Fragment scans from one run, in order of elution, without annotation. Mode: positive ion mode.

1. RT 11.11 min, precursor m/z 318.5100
| m/z | rel. int. |
|---|---|
| 95.132 | 100 |
| 124.152 | 15 |
| 97.103 | 13 |
| 78.896 | 13 |
| 108.142 | 11 |
| 298.178 | 11 |
| 126.090 | 7 |
| 258.276 | 5 |
| 301.248 | 5 |
| 147.184 | 4 |

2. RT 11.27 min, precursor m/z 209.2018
| m/z | rel. int. |
|---|---|
| 191.107 | 100 |
| 149.062 | 67 |
| 167.116 | 37 |
| 182.216 | 26 |
| 151.090 | 19 |
| 139.179 | 18 |
| 192.248 | 11 |
| 100.127 | 7 |
| 163.208 | 7 |
| 135.099 | 7 |
| 177.086 | 6 |
| 113.104 | 4 |
| 181.129 | 4 |
| 111.054 | 3 |

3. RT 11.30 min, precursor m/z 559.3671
| m/z | rel. int. |
|---|---|
| 541.462 | 100 |
| 501.065 | 21 |
| 503.333 | 20 |
| 542.462 | 20 |
| 443.417 | 19 |
| 523.596 | 15 |
| 483.383 | 15 |
| 477.258 | 14 |
| 241.115 | 12 |
| 551.444 | 12 |
| 499.428 | 11 |
| 474.341 | 10 |
| 442.383 | 10 |
| 475.101 | 10 |
| 517.415 | 10 |
| 471.279 | 10 |
| 415.328 | 9 |
| 373.163 | 9 |
| 439.309 | 9 |
| 469.339 | 8 |
| 193.098 | 8 |
| 313.251 | 8 |
| 371.179 | 8 |
| 481.894 | 7 |
| 529.386 | 7 |
| 540.477 | 7 |
| 521.254 | 7 |
| 221.270 | 7 |

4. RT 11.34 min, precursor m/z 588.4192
| m/z | rel. int. |
|---|---|
| 570.542 | 100 |
| 501.284 | 75 |
| 528.298 | 70 |
| 569.542 | 55 |
| 571.474 | 48 |
| 552.388 | 46 |
| 503.244 | 45 |
| 553.354 | 40 |
| 529.351 | 34 |
| 506.408 | 32 |
| 544.191 | 27 |
| 545.334 | 24 |
| 530.258 | 20 |
| 457.266 | 20 |
| 513.446 | 18 |
| 499.399 | 17 |
| 405.077 | 17 |
| 309.097 | 16 |
| 355.180 | 16 |
| 511.416 | 15 |
| 467.014 | 14 |
| 427.331 | 14 |
| 397.312 | 14 |
| 395.343 | 13 |
| 446.162 | 13 |
| 558.381 | 12 |
| 195.150 | 12 |
| 314.229 | 11 |

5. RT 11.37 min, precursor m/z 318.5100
| m/z | rel. int. |
|---|---|
| 301.076 | 100 |
| 243.171 | 48 |
| 255.308 | 33 |
| 110.108 | 27 |
| 176.173 | 25 |
| 188.199 | 23 |
| 112.146 | 21 |
| 221.173 | 19 |
| 94.114 | 19 |
| 169.090 | 19 |
| 274.178 | 18 |
| 159.207 | 17 |
| 155.091 | 16 |
| 309.343 | 15 |
| 261.316 | 15 |
| 213.265 | 13 |
| 193.125 | 12 |

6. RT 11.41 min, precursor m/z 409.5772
| m/z | rel. int. |
|---|---|
| 109.100 | 100 |
| 378.177 | 6 |
| 108.145 | 6 |
| 348.664 | 5 |

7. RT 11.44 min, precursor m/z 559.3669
| m/z | rel. int. |
|---|---|
| 503.318 | 100 |
| 541.496 | 12 |
| 542.444 | 6 |
| 499.249 | 5 |

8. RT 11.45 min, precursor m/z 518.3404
| m/z | rel. int. |
|---|---|
| 389.187 | 100 |
| 445.250 | 73 |
| 501.315 | 37 |
| 357.146 | 31 |
| 114.087 | 21 |
| 124.006 | 20 |
| 106.981 | 20 |
| 184.005 | 19 |
| 430.317 | 16 |

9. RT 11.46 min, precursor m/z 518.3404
| m/z | rel. int. |
|---|---|
| 501.305 | 100 |

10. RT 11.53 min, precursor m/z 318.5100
| m/z | rel. int. |
|---|---|
| 301.226 | 100 |
| 300.201 | 86 |
| 157.139 | 78 |
| 260.147 | 52 |
| 286.228 | 46 |
| 258.286 | 46 |
| 170.215 | 40 |
| 93.104 | 38 |
| 257.123 | 30 |
| 234.104 | 29 |
| 231.155 | 25 |
| 273.234 | 22 |
| 274.307 | 22 |
| 122.048 | 22 |
| 259.086 | 21 |

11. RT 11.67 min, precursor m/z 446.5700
| m/z | rel. int. |
|---|---|
| 147.096 | 100 |
| 128.062 | 10 |
| 104.064 | 9 |
| 105.063 | 4 |

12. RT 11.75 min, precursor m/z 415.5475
| m/z | rel. int. |
|---|---|
| 115.028 | 100 |

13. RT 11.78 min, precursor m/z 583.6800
| m/z | rel. int. |
|---|---|
| 524.918 | 100 |
| 525.809 | 78 |
| 523.361 | 38 |
| 565.381 | 37 |
| 566.439 | 36 |
| 219.266 | 35 |
| 547.245 | 28 |
| 539.355 | 20 |
| 499.083 | 19 |
| 495.334 | 17 |
| 493.512 | 16 |
| 509.425 | 15 |
| 497.162 | 15 |
| 551.908 | 14 |
| 453.353 | 14 |
| 485.160 | 13 |
| 498.256 | 13 |
| 479.397 | 11 |
| 455.295 | 11 |
| 377.254 | 11 |
| 481.003 | 11 |
| 553.274 | 10 |
| 357.263 | 10 |
| 309.191 | 10 |
| 397.280 | 9 |
| 351.252 | 9 |
| 526.619 | 9 |
| 510.356 | 9 |

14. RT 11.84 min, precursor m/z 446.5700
| m/z | rel. int. |
|---|---|
| 147.072 | 100 |
| 429.347 | 17 |
| 128.120 | 10 |
| 104.126 | 7 |
| 430.161 | 6 |
| 411.201 | 5 |
| 387.130 | 5 |
| 361.103 | 4 |
| 386.168 | 3 |

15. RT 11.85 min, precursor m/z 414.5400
| m/z | rel. int. |
|---|---|
| 115.050 | 100 |
| 301.189 | 4 |
| 114.101 | 4 |

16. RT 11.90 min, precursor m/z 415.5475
| m/z | rel. int. |
|---|---|
| 115.043 | 100 |
| 116.025 | 6 |

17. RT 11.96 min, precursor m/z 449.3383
| m/z | rel. int. |
|---|---|
| 147.099 | 100 |
| 148.102 | 20 |
| 104.071 | 10 |
| 252.822 | 8 |
| 399.934 | 8 |
| 374.236 | 7 |
| 123.999 | 7 |
| 414.508 | 6 |
| 200.036 | 6 |

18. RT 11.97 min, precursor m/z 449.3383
| m/z | rel. int. |
|---|---|
| 431.276 | 100 |
| 389.134 | 30 |
| 432.280 | 24 |
| 290.237 | 23 |
| 391.197 | 17 |
| 291.210 | 17 |
| 403.243 | 13 |
| 142.181 | 11 |
| 141.174 | 11 |
| 361.247 | 10 |
| 393.250 | 10 |
| 440.082 | 10 |
| 417.387 | 10 |
| 364.210 | 7 |
| 407.170 | 7 |
| 289.189 | 7 |
| 414.400 | 6 |
| 440.921 | 6 |
| 315.338 | 6 |
| 279.289 | 6 |
| 319.369 | 6 |
| 411.277 | 6 |
| 390.235 | 6 |
| 404.391 | 5 |
| 365.143 | 5 |
| 386.368 | 5 |
| 377.209 | 5 |
| 405.280 | 5 |

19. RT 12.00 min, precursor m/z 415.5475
| m/z | rel. int. |
|---|---|
| 115.042 | 100 |

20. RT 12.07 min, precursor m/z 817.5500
| m/z | rel. int. |
|---|---|
| 632.309 | 100 |
| 576.279 | 60 |
| 688.324 | 26 |
| 219.180 | 7 |
| 800.704 | 4 |

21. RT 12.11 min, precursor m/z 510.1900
| m/z | rel. int. |
|---|---|
| 237.080 | 100 |
| 239.077 | 80 |
| 238.081 | 34 |

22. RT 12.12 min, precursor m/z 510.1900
| m/z | rel. int. |
|---|---|
| 461.068 | 100 |
| 237.063 | 13 |
| 239.077 | 12 |
| 238.109 | 5 |

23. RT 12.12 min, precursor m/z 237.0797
| m/z | rel. int. |
|---|---|
| 219.160 | 100 |
| 104.132 | 40 |
| 179.121 | 33 |
| 138.123 | 14 |
| 220.201 | 13 |
| 191.192 | 13 |
| 209.054 | 11 |
| 173.151 | 8 |
| 161.079 | 8 |
| 181.205 | 8 |
| 177.210 | 7 |
| 153.045 | 7 |
| 105.122 | 7 |
| 218.254 | 6 |
| 159.204 | 6 |
| 135.105 | 5 |
| 201.180 | 5 |
| 180.033 | 4 |
| 111.123 | 4 |
| 195.176 | 4 |
| 129.100 | 3 |

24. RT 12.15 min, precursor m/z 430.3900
| m/z | rel. int. |
|---|---|
| 297.264 | 100 |
| 174.116 | 70 |
| 412.338 | 14 |
| 413.276 | 9 |
| 156.114 | 8 |
| 320.972 | 4 |
| 298.286 | 3 |

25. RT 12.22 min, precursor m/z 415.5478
| m/z | rel. int. |
|---|---|
| 115.051 | 100 |
| 172.163 | 8 |
| 397.256 | 4 |
| 116.018 | 3 |

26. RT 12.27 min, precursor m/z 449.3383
| m/z | rel. int. |
|---|---|
| 147.099 | 100 |
| 116.123 | 33 |
| 139.075 | 25 |
| 123.080 | 25 |
| 148.103 | 21 |
| 126.076 | 21 |
| 95.084 | 19 |
| 298.272 | 18 |
| 389.224 | 18 |
| 310.310 | 17 |

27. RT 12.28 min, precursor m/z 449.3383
| m/z | rel. int. |
|---|---|
| 431.254 | 100 |
| 389.049 | 36 |
| 391.119 | 34 |
| 141.148 | 28 |
| 291.203 | 24 |
| 432.098 | 22 |
| 413.361 | 20 |
| 290.240 | 19 |
| 365.105 | 18 |
| 440.457 | 17 |
| 421.337 | 12 |
| 417.376 | 12 |
| 361.219 | 9 |
| 405.094 | 9 |
| 433.097 | 8 |
| 309.329 | 8 |
| 308.302 | 8 |
| 403.319 | 8 |
| 407.028 | 8 |
| 155.092 | 7 |
| 386.148 | 7 |
| 261.188 | 7 |
| 165.006 | 6 |
| 169.062 | 6 |
| 237.181 | 6 |
| 345.224 | 6 |
| 305.339 | 6 |
| 295.288 | 6 |

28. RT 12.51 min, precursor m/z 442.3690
| m/z | rel. int. |
|---|---|
| 424.350 | 100 |
| 425.322 | 68 |
| 369.321 | 49 |
| 357.077 | 49 |
| 313.143 | 42 |
| 382.343 | 24 |
| 383.297 | 16 |
| 312.288 | 16 |
| 433.970 | 15 |
| 385.214 | 15 |
| 399.419 | 14 |
| 406.321 | 14 |
| 407.358 | 8 |
| 384.186 | 8 |
| 330.333 | 7 |
| 379.153 | 6 |
| 381.421 | 6 |
| 311.146 | 5 |
| 122.092 | 5 |
| 358.103 | 5 |
| 315.219 | 5 |
| 309.321 | 4 |
| 256.295 | 4 |
| 141.012 | 4 |
| 212.915 | 4 |
| 326.837 | 4 |
| 426.255 | 4 |
| 340.418 | 4 |

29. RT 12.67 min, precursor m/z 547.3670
| m/z | rel. int. |
|---|---|
| 547.373 | 100 |
| 530.362 | 100 |
| 529.252 | 66 |
| 489.238 | 23 |
| 487.011 | 21 |
| 210.116 | 18 |
| 502.938 | 12 |
| 512.378 | 11 |
| 511.374 | 11 |
| 487.949 | 10 |
| 473.190 | 7 |
| 371.286 | 6 |
| 538.617 | 6 |
| 459.255 | 6 |
| 465.349 | 5 |
| 463.108 | 5 |
| 184.137 | 5 |
| 462.249 | 5 |
| 357.072 | 5 |
| 501.394 | 5 |
| 401.330 | 5 |
| 419.166 | 4 |
| 433.283 | 4 |
| 514.705 | 4 |
| 491.270 | 4 |
| 434.722 | 4 |
| 415.294 | 4 |
| 343.199 | 4 |

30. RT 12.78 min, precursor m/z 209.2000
| m/z | rel. int. |
|---|---|
| 191.126 | 100 |
| 149.095 | 61 |
| 167.071 | 54 |
| 139.155 | 28 |
| 151.144 | 10 |
| 173.194 | 7 |
| 100.128 | 7 |
| 113.119 | 7 |
| 165.095 | 3 |

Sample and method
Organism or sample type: Homo sapiens
Mass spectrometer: LTQ Velos ETD
This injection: clinical group: reference population (no known metabolic disease); material: cerebrospinal fluid; method: lipidomics LC-MS/MS positive mode
Study: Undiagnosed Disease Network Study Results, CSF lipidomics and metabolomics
